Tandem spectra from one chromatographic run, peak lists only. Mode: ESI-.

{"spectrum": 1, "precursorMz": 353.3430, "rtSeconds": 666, "peak_list": [[353.3441,100],[255.2337,8]]}

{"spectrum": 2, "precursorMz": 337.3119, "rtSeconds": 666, "peak_list": [[337.3133,100],[336.3318,16]]}

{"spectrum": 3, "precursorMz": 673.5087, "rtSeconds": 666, "peak_list": [[673.5091,100],[116.9279,64],[536.3368,16],[283.2615,15]]}

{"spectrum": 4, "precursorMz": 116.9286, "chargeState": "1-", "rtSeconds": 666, "peak_list": [[116.9285,100],[100.9260,39]]}

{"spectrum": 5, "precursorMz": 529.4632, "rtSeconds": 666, "peak_list": [[529.4642,100],[527.4453,5]]}

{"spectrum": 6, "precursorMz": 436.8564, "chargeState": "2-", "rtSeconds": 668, "peak_list": [[437.3580,100]]}

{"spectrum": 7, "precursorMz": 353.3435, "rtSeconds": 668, "peak_list": [[353.3417,100],[335.1260,5]]}

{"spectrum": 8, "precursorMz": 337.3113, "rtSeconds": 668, "peak_list": [[337.3122,100],[221.1549,18]]}

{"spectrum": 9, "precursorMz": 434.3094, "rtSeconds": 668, "peak_list": [[337.3141,100]]}

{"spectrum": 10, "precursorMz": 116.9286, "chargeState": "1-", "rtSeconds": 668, "peak_list": [[116.9286,100],[100.9258,54]]}

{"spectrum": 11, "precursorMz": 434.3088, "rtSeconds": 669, "peak_list": [[337.3081,100],[312.2896,73]]}

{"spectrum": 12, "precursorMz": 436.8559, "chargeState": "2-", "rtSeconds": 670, "peak_list": [[436.8562,100],[337.3105,35],[644.7717,34],[414.8448,32],[293.7099,31]]}

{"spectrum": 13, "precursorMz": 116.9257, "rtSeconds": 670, "peak_list": [[116.9287,100],[100.9260,39]]}

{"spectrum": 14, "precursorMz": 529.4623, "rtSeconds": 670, "peak_list": [[529.4636,100],[311.3000,6]]}

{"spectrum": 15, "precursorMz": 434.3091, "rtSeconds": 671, "peak_list": [[312.2897,100],[139.0198,74],[126.9047,58],[357.0231,58]]}

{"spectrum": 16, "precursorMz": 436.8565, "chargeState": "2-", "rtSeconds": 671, "peak_list": [[436.8573,100],[552.8972,60],[241.2191,53],[126.9054,51],[547.9902,41]]}

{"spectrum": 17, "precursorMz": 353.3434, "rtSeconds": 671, "peak_list": [[353.3441,100]]}

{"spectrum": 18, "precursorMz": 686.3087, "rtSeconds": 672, "peak_list": [[641.5729,100],[642.5743,39],[126.9042,5]]}

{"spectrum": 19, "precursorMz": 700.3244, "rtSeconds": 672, "peak_list": [[641.5732,100],[642.5755,27]]}

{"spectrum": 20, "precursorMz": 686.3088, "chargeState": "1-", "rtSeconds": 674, "peak_list": [[641.5724,100],[642.5714,26],[312.2842,4],[312.2888,4]]}

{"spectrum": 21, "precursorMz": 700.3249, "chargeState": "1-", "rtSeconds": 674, "peak_list": [[641.5729,100],[642.5767,26],[312.2921,10]]}

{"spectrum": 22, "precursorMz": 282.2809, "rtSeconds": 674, "peak_list": [[282.2748,100]]}

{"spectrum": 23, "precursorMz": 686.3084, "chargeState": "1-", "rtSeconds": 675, "peak_list": [[641.5729,100],[642.5781,15],[134.8935,8],[353.3442,5],[312.2878,5],[357.2801,4]]}

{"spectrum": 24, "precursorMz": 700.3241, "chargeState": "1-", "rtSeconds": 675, "peak_list": [[641.5724,100],[642.5754,27],[312.2913,8]]}

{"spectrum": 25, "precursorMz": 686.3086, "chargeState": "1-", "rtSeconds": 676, "peak_list": [[641.5717,100],[642.5776,40],[134.8953,10],[312.2871,6],[684.0522,5],[595.3078,4]]}

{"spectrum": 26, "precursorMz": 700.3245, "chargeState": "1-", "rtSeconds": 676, "peak_list": [[641.5739,100],[642.5758,26],[312.2912,15]]}

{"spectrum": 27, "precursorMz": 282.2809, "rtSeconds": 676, "peak_list": [[281.2484,100]]}

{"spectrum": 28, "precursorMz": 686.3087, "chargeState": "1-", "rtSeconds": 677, "peak_list": [[641.5747,100],[642.5751,26],[312.2950,5],[134.8938,4]]}

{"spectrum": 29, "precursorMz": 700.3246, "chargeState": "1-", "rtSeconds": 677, "peak_list": [[641.5731,100],[642.5768,35],[312.2905,17],[313.2957,6],[476.2771,4]]}

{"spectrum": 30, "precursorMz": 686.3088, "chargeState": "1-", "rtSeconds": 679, "peak_list": [[641.5713,100],[642.5781,21],[312.2867,15],[354.3397,8],[391.0069,7],[329.2896,5],[476.2735,5],[641.5048,5]]}

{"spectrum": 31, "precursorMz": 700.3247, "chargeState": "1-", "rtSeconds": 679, "peak_list": [[641.5729,100],[642.5761,37],[312.2918,23]]}

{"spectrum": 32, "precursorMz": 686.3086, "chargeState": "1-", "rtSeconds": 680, "peak_list": [[641.5739,100],[642.5736,23],[372.4301,7],[134.8949,6],[426.2821,5],[626.5795,4]]}

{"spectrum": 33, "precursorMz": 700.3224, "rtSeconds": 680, "peak_list": [[641.5724,100],[642.5761,29],[312.2925,13]]}

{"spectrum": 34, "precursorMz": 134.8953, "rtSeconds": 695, "peak_list": [[134.8951,100]]}

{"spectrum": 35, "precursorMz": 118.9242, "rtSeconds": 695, "peak_list": [[118.9241,100],[100.9258,57],[101.9236,42],[102.9285,15]]}

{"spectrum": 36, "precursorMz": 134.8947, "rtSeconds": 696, "peak_list": [[134.8948,100]]}

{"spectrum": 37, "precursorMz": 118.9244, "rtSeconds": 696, "peak_list": [[118.9244,100],[100.9256,64],[101.9249,16],[102.9283,13],[101.9297,12]]}

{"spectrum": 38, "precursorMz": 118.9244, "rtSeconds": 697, "peak_list": [[118.9244,100],[100.9256,28],[101.9243,20]]}

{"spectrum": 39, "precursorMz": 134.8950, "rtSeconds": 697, "peak_list": [[134.8951,100],[100.9261,23],[118.9001,15]]}

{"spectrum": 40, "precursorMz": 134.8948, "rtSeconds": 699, "peak_list": [[134.8951,100],[102.9289,11]]}

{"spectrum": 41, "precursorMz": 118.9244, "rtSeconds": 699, "peak_list": [[118.9245,100],[100.9252,15],[101.9248,11],[102.9283,5]]}

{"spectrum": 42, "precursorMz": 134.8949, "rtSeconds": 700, "peak_list": [[134.8948,100],[100.9248,35]]}

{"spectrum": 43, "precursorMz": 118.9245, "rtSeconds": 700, "peak_list": [[118.9244,100],[100.9266,29],[101.9242,10],[102.9295,8]]}

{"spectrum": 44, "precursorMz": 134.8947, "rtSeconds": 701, "peak_list": [[134.8948,100],[100.9261,9]]}

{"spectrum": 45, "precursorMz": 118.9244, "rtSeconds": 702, "peak_list": [[118.9244,100],[100.9259,62],[101.9244,25]]}

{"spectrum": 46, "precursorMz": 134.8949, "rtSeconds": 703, "peak_list": [[134.8948,100]]}

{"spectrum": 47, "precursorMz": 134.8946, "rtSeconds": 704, "peak_list": [[134.8950,100],[100.9244,10]]}

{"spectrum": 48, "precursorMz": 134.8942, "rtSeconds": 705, "peak_list": [[134.8942,100],[100.9251,6]]}

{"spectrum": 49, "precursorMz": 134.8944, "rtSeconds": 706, "peak_list": [[134.8945,100]]}

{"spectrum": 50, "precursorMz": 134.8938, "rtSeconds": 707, "peak_list": [[134.8943,100],[100.9256,11]]}

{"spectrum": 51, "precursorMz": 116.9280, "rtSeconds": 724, "peak_list": [[116.9285,100],[100.9268,43]]}

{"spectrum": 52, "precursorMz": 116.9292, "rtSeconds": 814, "peak_list": [[116.9292,100],[100.9264,37]]}

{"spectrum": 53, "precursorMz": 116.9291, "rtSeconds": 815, "peak_list": [[116.9295,100],[100.9263,27]]}

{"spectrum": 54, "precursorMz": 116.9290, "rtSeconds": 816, "peak_list": [[116.9284,100],[100.9252,41]]}

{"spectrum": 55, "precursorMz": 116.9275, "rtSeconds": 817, "peak_list": [[116.9289,100],[100.9260,73]]}

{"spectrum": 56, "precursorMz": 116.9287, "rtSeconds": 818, "peak_list": [[116.9284,100],[100.9248,38]]}

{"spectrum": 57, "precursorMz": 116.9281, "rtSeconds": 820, "peak_list": [[116.9289,100],[100.9266,43]]}

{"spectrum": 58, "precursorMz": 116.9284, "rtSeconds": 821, "peak_list": [[116.9293,100],[100.9257,21]]}

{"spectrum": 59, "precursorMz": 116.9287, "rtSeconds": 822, "peak_list": [[116.9289,100],[100.9256,63]]}

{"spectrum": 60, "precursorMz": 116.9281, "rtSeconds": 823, "peak_list": [[116.9288,100],[100.9259,32]]}

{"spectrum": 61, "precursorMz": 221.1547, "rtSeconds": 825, "peak_list": [[221.1555,100],[161.1287,32]]}

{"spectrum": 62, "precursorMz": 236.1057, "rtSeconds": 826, "peak_list": [[218.9238,100]]}

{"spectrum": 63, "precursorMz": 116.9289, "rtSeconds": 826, "peak_list": [[116.9282,100],[100.9262,43]]}

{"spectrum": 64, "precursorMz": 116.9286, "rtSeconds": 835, "peak_list": [[116.9281,100],[100.9261,79]]}

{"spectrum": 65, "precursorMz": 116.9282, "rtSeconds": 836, "peak_list": [[116.9289,100],[100.9258,67]]}

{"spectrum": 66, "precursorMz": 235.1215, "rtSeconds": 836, "peak_list": [[191.1097,100]]}

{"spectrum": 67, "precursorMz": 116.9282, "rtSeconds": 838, "peak_list": [[116.9288,100],[100.9256,28]]}

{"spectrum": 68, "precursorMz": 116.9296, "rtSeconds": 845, "peak_list": [[116.9298,100],[100.9267,75]]}

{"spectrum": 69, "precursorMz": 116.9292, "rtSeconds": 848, "peak_list": [[116.9288,100],[100.9259,57]]}

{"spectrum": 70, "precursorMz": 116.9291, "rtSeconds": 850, "peak_list": [[116.9295,100],[100.9251,27]]}

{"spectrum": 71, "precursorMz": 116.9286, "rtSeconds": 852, "peak_list": [[116.9287,100],[100.9266,45]]}

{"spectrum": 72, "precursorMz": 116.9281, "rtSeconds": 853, "peak_list": [[116.9291,100],[100.9256,90]]}

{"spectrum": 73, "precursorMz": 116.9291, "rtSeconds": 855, "peak_list": [[116.9283,100],[100.9255,47]]}

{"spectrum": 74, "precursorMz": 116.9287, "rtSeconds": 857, "peak_list": [[116.9294,100],[100.9259,47]]}

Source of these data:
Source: Asparagopsis taxiformis
Instrument: Bruker timsTOF
Study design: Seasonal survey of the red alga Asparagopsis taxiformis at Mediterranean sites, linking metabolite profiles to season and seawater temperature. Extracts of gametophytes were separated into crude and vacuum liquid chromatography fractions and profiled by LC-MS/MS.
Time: Summer
Sampling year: 2022
Material: gametophyte thalli
Run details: month: 8; site: Shikmona
Data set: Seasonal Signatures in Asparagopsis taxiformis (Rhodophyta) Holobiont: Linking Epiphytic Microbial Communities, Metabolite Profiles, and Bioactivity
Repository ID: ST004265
